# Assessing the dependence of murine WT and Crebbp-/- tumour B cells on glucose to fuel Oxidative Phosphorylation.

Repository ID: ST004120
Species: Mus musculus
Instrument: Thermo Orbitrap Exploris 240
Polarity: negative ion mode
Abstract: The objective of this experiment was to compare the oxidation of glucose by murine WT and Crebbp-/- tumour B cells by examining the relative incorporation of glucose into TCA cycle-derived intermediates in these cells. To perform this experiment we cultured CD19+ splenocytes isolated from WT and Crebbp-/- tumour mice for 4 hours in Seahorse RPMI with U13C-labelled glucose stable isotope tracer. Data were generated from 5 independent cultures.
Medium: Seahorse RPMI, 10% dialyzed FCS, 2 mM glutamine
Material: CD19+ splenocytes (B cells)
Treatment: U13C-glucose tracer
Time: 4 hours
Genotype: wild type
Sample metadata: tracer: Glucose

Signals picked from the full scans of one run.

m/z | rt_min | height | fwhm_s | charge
397.859 | 14.96 | 1.6e5 | 7 | -
523.820 | 14.96 | 1.2e5 | 7 | -
396.861 | 14.96 | 1.1e5 | 9 | -
408.855 | 14.96 | 9.7e4 | 14 | -
384.876 | 14.96 | 9.0e4 | 8 | -
670.755 | 14.96 | 8.7e4 | 7 | -
470.837 | 14.96 | 7.8e4 | 8 | -
355.872 | 14.96 | 7.2e4 | 7 | -
478.858 | 14.96 | 7.0e4 | 7 | -
495.834 | 14.96 | 7.0e4 | 8 | -
389.870 | 14.96 | 6.6e4 | 7 | -
630.784 | 14.96 | 6.5e4 | 7 | -
482.829 | 14.96 | 6.2e4 | 7 | -
429.847 | 14.96 | 5.8e4 | 9 | -
568.814 | 14.96 | 5.6e4 | 7 | -
620.784 | 14.96 | 5.1e4 | 7 | -
651.779 | 14.96 | 4.4e4 | 4 | -
860.702 | 14.96 | 4.3e4 | 6 | -
567.801 | 14.96 | 3.7e4 | 5 | -
840.698 | 14.96 | 3.1e4 | 5 | -
450.841 | 14.97 | 1.5e5 | 7 | -
376.865 | 14.97 | 1.2e5 | 8 | -
538.820 | 14.97 | 1.1e5 | 6 | -
556.806 | 14.97 | 1.1e5 | 9 | -
609.788 | 14.97 | 1.0e5 | 8 | -
503.823 | 14.97 | 1.0e5 | 7 | -
452.852 | 14.97 | 8.8e4 | 7 | -
373.885 | 14.97 | 8.4e4 | 10 | -
419.866 | 14.97 | 8.3e4 | 8 | -
449.843 | 14.97 | 8.0e4 | 8 | -
115.004 | 14.97 | 8.0e4 | 7 | -
399.870 | 14.97 | 7.8e4 | 7 | -
515.831 | 14.97 | 7.6e4 | 8 | -
673.765 | 14.97 | 7.2e4 | 10 | -
694.758 | 14.97 | 7.1e4 | 6 | -
462.849 | 14.97 | 6.8e4 | 8 | -
366.884 | 14.97 | 6.6e4 | 6 | -
716.755 | 14.97 | 6.5e4 | 8 | -
386.881 | 14.97 | 6.5e4 | 7 | -
485.838 | 14.97 | 6.5e4 | 7 | -
735.748 | 14.97 | 5.9e4 | 6 | -
682.766 | 14.97 | 5.4e4 | 6 | -
697.766 | 14.97 | 5.2e4 | 6 | -
629.783 | 14.97 | 5.2e4 | 8 | -
768.735 | 14.97 | 5.0e4 | 7 | -
640.779 | 14.97 | 4.2e4 | 6 | -
621.796 | 14.97 | 4.2e4 | 7 | -
505.834 | 14.99 | 1.0e5 | 8 | -
662.772 | 14.99 | 9.3e4 | 7 | -
555.807 | 14.99 | 9.2e4 | 8 | -
644.785 | 14.99 | 9.1e4 | 6 | -
120.972 | 14.99 | 9.0e4 | 32 | -
588.794 | 14.99 | 8.7e4 | 10 | -
641.776 | 14.99 | 8.6e4 | 9 | -
576.802 | 14.99 | 8.4e4 | 8 | -
591.803 | 14.99 | 6.8e4 | 12 | -
548.817 | 14.99 | 6.7e4 | 8 | -
661.771 | 14.99 | 5.9e4 | 6 | -
611.799 | 14.99 | 5.6e4 | 11 | -
821.717 | 14.99 | 5.4e4 | 6 | -
577.803 | 14.99 | 5.4e4 | 9 | -
702.759 | 14.99 | 5.3e4 | 4 | -
841.716 | 14.99 | 4.3e4 | 6 | -
752.078 | 14.99 | 4.2e4 | 6 | -
820.718 | 14.99 | 4.0e4 | 7 | -
89.024 | 15.00 | 3.2e5 | 606 | -
747.740 | 15.00 | 7.4e4 | 7 | -
664.781 | 15.00 | 6.5e4 | 10 | -
715.753 | 15.00 | 6.0e4 | 10 | -
674.779 | 15.00 | 5.9e4 | 5 | -
822.721 | 15.00 | 5.6e4 | 4 | -
773.402 | 15.00 | 5.2e4 | 4 | -
853.705 | 15.00 | 5.1e4 | 6 | -
788.732 | 15.00 | 4.9e4 | 7 | -
439.863 | 15.00 | 4.4e4 | 6 | -
128.045 | 15.00 | 3.1e4 | 91 | -
92.035 | 15.02 | 2.8e5 | 583 | -
134.986 | 15.02 | 5.3e4 | 35 | -
726.747 | 15.02 | 4.3e4 | 7 | -
217.066 | 15.02 | 4.2e4 | 10 | -
800.724 | 15.04 | 6.5e4 | 7 | -
226.007 | 15.04 | 3.0e4 | 34 | -
857.377 | 15.05 | 3.5e4 | 4 | -
727.760 | 15.05 | 3.4e4 | 7 | -
176.976 | 15.07 | 2.3e5 | 4 | -
895.702 | 15.07 | 7.1e4 | 5 | -
145.984 | 15.08 | 4.4e5 | 6 | -
162.955 | 15.08 | 2.1e5 | 6 | -
782.077 | 15.08 | 1.8e5 | 13 | -
100.983 | 15.08 | 1.0e5 | 9 | -
708.772 | 15.08 | 1.0e5 | 9 | -
100.217 | 15.08 | 5.8e4 | 6 | -
789.738 | 15.10 | 2.4e5 | 10 | -
873.712 | 15.10 | 1.6e5 | 5 | -
710.118 | 15.10 | 8.7e4 | 10 | -
440.885 | 15.11 | 2.4e5 | 6 | -
182.989 | 15.11 | 2.3e5 | 6 | -
817.398 | 15.11 | 2.1e5 | 13 | -
750.263 | 15.11 | 1.4e5 | 16 | -
116.072 | 15.11 | 9.5e4 | 35 | -
782.744 | 15.11 | 5.7e4 | 6 | -
228.924 | 15.13 | 3.9e5 | 6 | -
683.774 | 15.13 | 3.4e5 | 9 | -
633.294 | 15.13 | 2.6e5 | 22 | -
101.989 | 15.13 | 2.4e5 | 17 | -
844.077 | 15.13 | 1.9e5 | 6 | -
754.417 | 15.13 | 1.8e5 | 24 | -
719.095 | 15.13 | 1.8e5 | 17 | 3
732.427 | 15.13 | 1.5e5 | 6 | -
702.790 | 15.13 | 1.5e5 | 10 | -
141.981 | 15.13 | 1.5e5 | 11 | -
162.999 | 15.13 | 1.5e5 | 15 | -
860.715 | 15.13 | 1.4e5 | 17 | -
83.724 | 15.13 | 1.3e5 | 5 | -
830.737 | 15.13 | 1.2e5 | 21 | -
725.108 | 15.13 | 9.8e4 | 13 | -
74.962 | 15.13 | 8.9e4 | 14 | -
803.245 | 15.13 | 7.2e4 | 8 | -
187.955 | 15.14 | 2.7e5 | 6 | -
716.788 | 15.14 | 2.6e5 | 7 | -
186.972 | 15.14 | 2.6e5 | 12 | -
293.920 | 15.14 | 2.2e5 | 10 | -
825.227 | 15.14 | 2.0e5 | 12 | -
655.289 | 15.14 | 1.9e5 | 15 | -
897.704 | 15.14 | 1.9e5 | 9 | -
99.006 | 15.14 | 1.6e5 | 5 | -
816.083 | 15.14 | 1.5e5 | 15 | -
811.761 | 15.14 | 1.5e5 | 17 | -
676.112 | 15.14 | 1.1e5 | 10 | -
332.901 | 15.14 | 1.1e5 | 13 | -
399.884 | 15.14 | 1.1e5 | 12 | -
184.962 | 15.14 | 1.0e5 | 11 | -
622.317 | 15.14 | 9.3e4 | 5 | -
697.111 | 15.14 | 9.2e4 | 8 | -
269.958 | 15.14 | 9.1e4 | 7 | -
171.960 | 15.14 | 9.0e4 | 8 | -
176.976 | 15.16 | 5.8e5 | 6 | -
81.046 | 15.16 | 5.6e5 | 18 | -
749.761 | 15.16 | 5.0e5 | 13 | -
877.707 | 15.16 | 4.5e5 | 17 | -
724.773 | 15.16 | 3.6e5 | 20 | -
580.313 | 15.16 | 3.1e5 | 6 | 2
568.833 | 15.16 | 3.1e5 | 10 | -
389.877 | 15.16 | 2.9e5 | 11 | -
270.929 | 15.16 | 2.6e5 | 12 | -
752.767 | 15.16 | 2.6e5 | 6 | -
416.899 | 15.16 | 2.6e5 | 11 | -
685.789 | 15.16 | 2.6e5 | 10 | -
91.637 | 15.16 | 2.5e5 | 11 | -
648.118 | 15.16 | 2.3e5 | 5 | -
526.841 | 15.16 | 2.3e5 | 9 | -
838.391 | 15.16 | 2.2e5 | 9 | -
256.927 | 15.16 | 2.1e5 | 13 | -
767.748 | 15.16 | 2.1e5 | 18 | 3
758.778 | 15.16 | 2.0e5 | 7 | -
717.445 | 15.16 | 1.8e5 | 17 | -
109.041 | 15.16 | 1.7e5 | 6 | -
684.108 | 15.16 | 1.7e5 | 15 | -
79.863 | 15.16 | 1.6e5 | 14 | -
727.779 | 15.16 | 1.5e5 | 15 | -
74.025 | 15.16 | 1.5e5 | 12 | -
694.806 | 15.16 | 1.4e5 | 14 | -
113.024 | 15.16 | 1.3e5 | 6 | -
73.976 | 15.16 | 9.9e4 | 18 | -
290.029 | 15.16 | 8.4e4 | 16 | -
468.855 | 15.16 | 7.8e4 | 11 | -
590.815 | 15.17 | 6.1e5 | 8 | -
242.948 | 15.17 | 5.7e5 | 11 | -
356.904 | 15.17 | 4.5e5 | 10 | -
310.935 | 15.17 | 4.3e5 | 12 | -
746.755 | 15.17 | 3.1e5 | 14 | -
124.002 | 15.17 | 3.1e5 | 17 | -
758.753 | 15.17 | 3.0e5 | 14 | -
772.245 | 15.17 | 2.9e5 | 13 | 2
102.990 | 15.17 | 2.6e5 | 14 | -
825.060 | 15.17 | 2.5e5 | 11 | -
315.402 | 15.17 | 2.5e5 | 4 | -
136.983 | 15.17 | 2.3e5 | 9 | -
738.112 | 15.17 | 2.3e5 | 13 | -
527.830 | 15.17 | 2.0e5 | 6 | -
462.868 | 15.17 | 2.0e5 | 11 | -
845.392 | 15.17 | 1.9e5 | 6 | 3
168.962 | 15.17 | 1.9e5 | 9 | -
359.891 | 15.17 | 1.8e5 | 9 | -
253.927 | 15.17 | 1.8e5 | 8 | -
164.978 | 15.17 | 1.8e5 | 9 | -
296.919 | 15.17 | 1.7e5 | 10 | -
100.218 | 15.17 | 1.7e5 | 8 | -
789.780 | 15.17 | 1.6e5 | 8 | -
200.957 | 15.17 | 1.6e5 | 25 | -
705.797 | 15.17 | 1.6e5 | 12 | -
602.307 | 15.17 | 1.6e5 | 14 | -
845.222 | 15.17 | 1.5e5 | 21 | 2
73.726 | 15.17 | 1.4e5 | 8 | -
800.770 | 15.17 | 1.4e5 | 11 | -
246.898 | 15.17 | 1.4e5 | 13 | -
328.879 | 15.17 | 1.3e5 | 8 | -
312.011 | 15.17 | 1.3e5 | 17 | -
145.963 | 15.17 | 1.3e5 | 25 | -
286.891 | 15.17 | 1.2e5 | 14 | -
